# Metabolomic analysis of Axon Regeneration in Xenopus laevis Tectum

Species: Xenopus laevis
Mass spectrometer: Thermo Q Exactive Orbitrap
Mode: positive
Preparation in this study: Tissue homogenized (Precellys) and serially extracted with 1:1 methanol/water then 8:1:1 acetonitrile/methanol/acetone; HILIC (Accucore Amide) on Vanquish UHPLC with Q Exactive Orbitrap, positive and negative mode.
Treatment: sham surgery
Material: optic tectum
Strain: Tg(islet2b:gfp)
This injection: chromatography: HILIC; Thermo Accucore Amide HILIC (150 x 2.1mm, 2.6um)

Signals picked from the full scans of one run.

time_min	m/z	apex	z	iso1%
0.06	83.0607	5.7e7	-	-
0.06	81.0451	9.3e6	-	-
0.10	81.0451	1.1e7	-	-
0.12	83.0607	6.0e7	-	-
0.13	123.0789	3.8e6	-	-
0.15	104.1071	1.1e7	-	-
0.17	83.0607	6.0e7	-	-
0.17	81.0451	1.0e7	-	-
0.17	95.0606	8.4e6	-	-
0.18	83.0607	5.6e7	-	-
0.18	104.1071	1.1e7	-	-
0.20	95.0606	8.1e6	-	-
0.24	83.0607	6.2e7	-	-
0.24	82.0485	4.7e5	-	-
0.27	95.0606	8.8e6	-	-
0.27	82.0529	4.2e6	1	4
0.27	123.0789	4.1e6	-	-
0.31	74.0969	1.2e7	-	-
0.31	81.0451	1.1e7	1	4
0.31	104.1071	4.9e6	-	-
0.38	86.0968	7.4e6	1	5
0.38	102.0915	2.9e6	1	7
0.38	105.0424	2.2e6	-	-
0.38	88.1124	1.8e6	1	5
0.38	146.1171	1.4e6	-	-
0.38	102.1279	5.4e5	-	-
0.38	79.9901	5.3e5	-	-
0.38	282.3146	4.5e5	1	19
0.39	74.0969	1.9e7	-	-
0.41	104.1071	4.7e6	1	15
0.43	81.0451	9.7e6	1	4
0.46	83.0607	4.8e7	-	-
0.53	95.0606	7.9e6	-	-
0.55	74.0969	1.1e7	-	-
0.59	83.0607	5.6e7	-	-
0.59	74.0969	1.2e7	-	-
0.62	83.0607	5.0e7	-	-
0.62	82.0530	3.5e6	1	5
0.64	86.0968	2.7e6	-	-
0.64	88.1124	8.0e5	-	-
